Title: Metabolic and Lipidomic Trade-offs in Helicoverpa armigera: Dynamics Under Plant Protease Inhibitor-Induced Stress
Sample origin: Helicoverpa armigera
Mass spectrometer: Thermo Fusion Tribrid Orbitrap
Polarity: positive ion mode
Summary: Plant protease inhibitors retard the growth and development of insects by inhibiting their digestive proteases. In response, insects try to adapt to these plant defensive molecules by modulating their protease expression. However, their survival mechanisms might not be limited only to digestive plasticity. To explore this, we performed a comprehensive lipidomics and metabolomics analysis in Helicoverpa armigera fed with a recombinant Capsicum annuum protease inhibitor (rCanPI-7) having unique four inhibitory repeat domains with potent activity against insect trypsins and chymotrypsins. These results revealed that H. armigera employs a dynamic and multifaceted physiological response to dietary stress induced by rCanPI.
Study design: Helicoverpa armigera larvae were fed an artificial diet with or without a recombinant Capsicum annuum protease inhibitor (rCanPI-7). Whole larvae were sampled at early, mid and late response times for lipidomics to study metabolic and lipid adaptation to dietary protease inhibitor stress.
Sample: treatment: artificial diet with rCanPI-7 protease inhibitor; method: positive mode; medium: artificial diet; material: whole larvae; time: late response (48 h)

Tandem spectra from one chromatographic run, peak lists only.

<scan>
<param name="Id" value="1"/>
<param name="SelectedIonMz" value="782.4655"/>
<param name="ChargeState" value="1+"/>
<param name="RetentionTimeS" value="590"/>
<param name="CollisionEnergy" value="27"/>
<masses>184.072 185.075 186.076 86.096 782.468</masses>
<heights>100 24 9 3 3</heights>
</scan>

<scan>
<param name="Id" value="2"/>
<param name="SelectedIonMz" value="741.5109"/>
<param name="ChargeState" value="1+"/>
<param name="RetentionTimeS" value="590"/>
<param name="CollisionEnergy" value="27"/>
<masses>600.493 184.072 598.487 599.490 81.069 95.085 121.100 109.101 93.069 122.104 96.088 135.116 119.085 107.085</masses>
<heights>100 37 24 17 6 5 4 4 4 3 3 2 2 2</heights>
</scan>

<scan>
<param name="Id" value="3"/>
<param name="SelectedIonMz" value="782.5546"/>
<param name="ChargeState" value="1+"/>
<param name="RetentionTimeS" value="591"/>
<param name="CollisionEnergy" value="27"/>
<masses>184.072 185.075 186.076 86.096 124.999</masses>
<heights>100 25 9 3 2</heights>
</scan>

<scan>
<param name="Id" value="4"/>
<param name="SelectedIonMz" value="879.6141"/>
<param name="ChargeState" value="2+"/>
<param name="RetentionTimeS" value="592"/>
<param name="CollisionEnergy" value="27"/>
<masses>227.199 255.230 199.168 286.988 173.503 133.085 89.059 432.353 431.350 228.202 171.137 602.518 283.261 177.111 173.494</masses>
<heights>100 16 11 10 8 7 6 5 4 4 4 3 3 3 2</heights>
</scan>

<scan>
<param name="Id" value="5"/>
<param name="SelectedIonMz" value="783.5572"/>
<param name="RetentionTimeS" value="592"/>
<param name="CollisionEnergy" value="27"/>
<masses>184.072 185.076 186.076 86.096 187.080 124.999</masses>
<heights>100 34 24 4 3 2</heights>
</scan>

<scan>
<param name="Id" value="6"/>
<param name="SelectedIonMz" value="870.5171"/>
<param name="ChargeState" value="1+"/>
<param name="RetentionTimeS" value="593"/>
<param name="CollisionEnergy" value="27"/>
<masses>619.465 743.457 802.530 146.981 597.484 86.096</masses>
<heights>100 47 43 31 15 11</heights>
</scan>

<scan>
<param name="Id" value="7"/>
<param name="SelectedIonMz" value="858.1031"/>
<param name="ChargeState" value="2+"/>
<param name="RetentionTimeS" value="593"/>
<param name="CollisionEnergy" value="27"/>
<masses>227.199 283.017 228.202 255.230 199.168 133.085 89.059 575.500 173.495 173.505 95.085</masses>
<heights>100 20 10 10 9 6 5 3 3 2 2</heights>
</scan>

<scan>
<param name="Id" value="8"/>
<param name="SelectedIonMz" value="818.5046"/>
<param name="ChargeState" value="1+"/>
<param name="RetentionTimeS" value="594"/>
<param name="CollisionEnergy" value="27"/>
<masses>162.955 759.431 184.072 86.096 818.504 597.482 635.439 638.449 514.455 619.465 743.460 802.528 697.519 146.981 407.001</masses>
<heights>100 60 56 33 12 12 11 8 7 5 4 3 3 2 2</heights>
</scan>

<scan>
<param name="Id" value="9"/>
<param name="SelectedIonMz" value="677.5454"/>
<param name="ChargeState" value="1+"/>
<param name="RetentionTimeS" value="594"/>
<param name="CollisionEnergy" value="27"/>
<masses>184.072 185.075 186.076 86.096</masses>
<heights>100 30 13 2</heights>
</scan>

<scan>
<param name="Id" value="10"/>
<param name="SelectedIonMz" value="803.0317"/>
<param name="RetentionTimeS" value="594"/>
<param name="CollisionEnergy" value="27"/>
<masses>619.466 146.981 743.458 620.469 597.484 86.096 184.072 744.461 598.488 463.219 465.235</masses>
<heights>100 59 23 23 19 16 12 6 4 3 2</heights>
</scan>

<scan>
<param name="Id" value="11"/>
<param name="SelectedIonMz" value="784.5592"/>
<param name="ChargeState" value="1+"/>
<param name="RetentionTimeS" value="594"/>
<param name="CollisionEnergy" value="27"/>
<masses>184.072 185.076 186.076 599.499 187.080 86.096 124.999 784.560</masses>
<heights>100 38 37 12 10 5 3 2</heights>
</scan>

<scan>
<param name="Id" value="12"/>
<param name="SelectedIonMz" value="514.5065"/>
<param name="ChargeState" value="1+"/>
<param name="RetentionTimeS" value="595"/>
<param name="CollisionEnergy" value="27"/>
<masses>514.507 257.265 284.264 256.262 285.268 258.268 283.261 229.234 312.296 228.231 313.299 230.237 311.292 285.294</masses>
<heights>100 13 10 8 7 6 4 3 2 2 2 1 1 1</heights>
</scan>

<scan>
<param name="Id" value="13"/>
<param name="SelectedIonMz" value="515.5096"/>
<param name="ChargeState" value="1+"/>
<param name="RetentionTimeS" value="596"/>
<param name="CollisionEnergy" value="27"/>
<masses>515.510 257.265 285.267 258.268 284.264 256.262 286.270 259.271 229.234 313.299 283.260 314.302 230.237 312.295 228.231 234.220 311.293 286.299</masses>
<heights>100 11 8 8 6 5 4 3 2 2 2 2 1 1 1 1 1 1</heights>
</scan>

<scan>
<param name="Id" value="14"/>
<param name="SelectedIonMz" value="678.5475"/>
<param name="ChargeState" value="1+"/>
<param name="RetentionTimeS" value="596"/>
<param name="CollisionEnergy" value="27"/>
<masses>184.072 185.076 186.076 187.080 86.096</masses>
<heights>100 28 23 3 3</heights>
</scan>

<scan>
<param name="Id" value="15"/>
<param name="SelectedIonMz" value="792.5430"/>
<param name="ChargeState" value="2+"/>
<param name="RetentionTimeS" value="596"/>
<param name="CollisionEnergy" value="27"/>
<masses>184.072 619.466 620.469 803.534 146.981 802.531 744.461 743.457 185.076 781.553 86.096 780.549 804.537 597.484 621.470 598.486 745.466 227.199</masses>
<heights>100 19 17 12 11 11 10 10 8 7 6 6 4 3 3 3 3 2</heights>
</scan>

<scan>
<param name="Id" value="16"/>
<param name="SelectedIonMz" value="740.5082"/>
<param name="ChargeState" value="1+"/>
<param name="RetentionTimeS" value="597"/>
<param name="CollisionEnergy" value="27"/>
<masses>599.490 598.487 184.072 597.484 95.085 81.069 121.100 109.101 93.069 135.116 133.100 107.085</masses>
<heights>100 13 11 9 5 5 4 3 3 3 2 2</heights>
</scan>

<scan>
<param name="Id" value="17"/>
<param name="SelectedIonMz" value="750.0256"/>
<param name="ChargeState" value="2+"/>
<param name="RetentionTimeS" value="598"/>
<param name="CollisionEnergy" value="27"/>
<masses>638.447 619.465 514.456 697.520 802.531 743.457 146.981 86.096 639.451 698.521 620.468 803.535 597.482 515.459 744.459 561.483 173.500 184.072</masses>
<heights>100 79 77 58 42 42 32 21 14 11 11 11 10 9 9 9 9 7</heights>
</scan>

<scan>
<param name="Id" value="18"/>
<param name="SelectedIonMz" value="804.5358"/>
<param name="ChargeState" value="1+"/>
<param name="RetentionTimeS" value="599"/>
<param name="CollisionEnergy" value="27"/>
<masses>184.072 621.472 146.981 620.469 745.464 86.096 599.490 804.537 619.466 124.999</masses>
<heights>100 35 21 10 9 9 7 6 4 2</heights>
</scan>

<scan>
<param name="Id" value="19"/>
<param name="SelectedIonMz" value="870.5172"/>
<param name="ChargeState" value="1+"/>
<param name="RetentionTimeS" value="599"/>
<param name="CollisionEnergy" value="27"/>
<masses>619.465 743.457 802.530 146.981 597.483 86.096</masses>
<heights>100 51 49 33 15 11</heights>
</scan>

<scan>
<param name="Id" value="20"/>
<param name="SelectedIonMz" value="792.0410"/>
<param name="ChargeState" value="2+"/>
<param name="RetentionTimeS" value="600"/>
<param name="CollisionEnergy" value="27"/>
<masses>184.072 227.199 619.465 575.500 802.530 743.458 146.981 620.470 780.550 173.496 86.096 803.532 744.459 576.503 228.203 173.506 756.511 781.552</masses>
<heights>100 36 26 26 16 16 10 9 8 6 6 6 6 5 4 3 3 3</heights>
</scan>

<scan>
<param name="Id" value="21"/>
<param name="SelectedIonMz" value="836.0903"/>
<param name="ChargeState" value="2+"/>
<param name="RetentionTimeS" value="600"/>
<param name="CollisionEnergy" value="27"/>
<masses>227.199 575.499 576.503 255.230 228.202 199.168 89.059 173.502 133.085 171.137 95.085 283.261 109.100 177.111</masses>
<heights>100 32 13 13 12 9 6 6 6 4 4 4 2 2</heights>
</scan>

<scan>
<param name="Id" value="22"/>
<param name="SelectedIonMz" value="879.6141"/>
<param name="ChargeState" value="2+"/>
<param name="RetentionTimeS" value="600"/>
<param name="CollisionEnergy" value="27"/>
<masses>602.518 601.515 227.199 286.988 283.261 255.230 171.137 173.505 173.495</masses>
<heights>100 17 17 5 3 3 3 3 2</heights>
</scan>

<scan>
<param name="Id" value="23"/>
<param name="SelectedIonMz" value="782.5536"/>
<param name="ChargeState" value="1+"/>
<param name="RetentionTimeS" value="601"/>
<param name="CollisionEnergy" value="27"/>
<masses>184.072 185.076 186.076 86.096</masses>
<heights>100 24 9 3</heights>
</scan>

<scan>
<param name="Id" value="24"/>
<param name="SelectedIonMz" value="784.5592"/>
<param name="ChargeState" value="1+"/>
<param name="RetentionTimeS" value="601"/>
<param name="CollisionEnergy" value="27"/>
<masses>184.072 185.076 186.076 599.499 187.080 86.096 784.560 638.447 514.456</masses>
<heights>100 35 35 17 9 5 3 2 2</heights>
</scan>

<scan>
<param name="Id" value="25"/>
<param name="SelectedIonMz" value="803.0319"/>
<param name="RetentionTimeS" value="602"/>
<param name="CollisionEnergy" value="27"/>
<masses>619.466 146.981 184.072 743.458 620.469 597.484 86.096 744.461 598.487 463.219 465.235</masses>
<heights>100 58 24 23 22 19 16 7 4 3 3</heights>
</scan>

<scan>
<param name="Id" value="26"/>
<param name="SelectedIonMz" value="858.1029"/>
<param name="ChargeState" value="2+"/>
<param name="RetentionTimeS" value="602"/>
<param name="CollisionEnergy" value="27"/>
<masses>227.199 283.017 255.230 171.137 283.261 199.168 133.085 228.202 89.059 173.504 575.502 173.495 87.043 177.111 256.234 597.484 284.022</masses>
<heights>100 26 19 15 15 11 11 10 8 5 4 3 3 3 3 2 2</heights>
</scan>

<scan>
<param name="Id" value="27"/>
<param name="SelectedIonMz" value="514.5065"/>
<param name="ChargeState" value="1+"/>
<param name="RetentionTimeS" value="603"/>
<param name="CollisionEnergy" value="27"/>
<masses>514.507 257.265 284.264 285.267 256.262 258.268 283.261 229.234 312.296 228.231 313.298 230.237 311.293 285.294</masses>
<heights>100 13 10 7 7 6 5 2 2 1 1 1 1 1</heights>
</scan>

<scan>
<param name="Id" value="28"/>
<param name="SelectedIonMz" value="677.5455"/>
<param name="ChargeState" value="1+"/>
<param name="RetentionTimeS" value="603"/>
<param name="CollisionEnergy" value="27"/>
<masses>184.072 185.076 186.076 518.481 86.096</masses>
<heights>100 30 13 3 3</heights>
</scan>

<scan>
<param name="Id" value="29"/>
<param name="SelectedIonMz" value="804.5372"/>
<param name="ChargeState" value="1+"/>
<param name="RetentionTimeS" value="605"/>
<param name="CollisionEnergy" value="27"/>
<masses>184.072 621.472 146.981 620.469 86.096 745.464 599.490 804.536 185.076 619.466</masses>
<heights>100 25 15 7 7 7 5 4 3 3</heights>
</scan>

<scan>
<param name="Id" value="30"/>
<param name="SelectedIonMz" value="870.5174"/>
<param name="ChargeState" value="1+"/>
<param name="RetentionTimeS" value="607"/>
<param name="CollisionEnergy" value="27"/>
<masses>619.466 743.457 802.530 146.981 597.483 86.096 227.199 309.276 171.137 406.017</masses>
<heights>100 49 45 30 12 9 5 5 3 2</heights>
</scan>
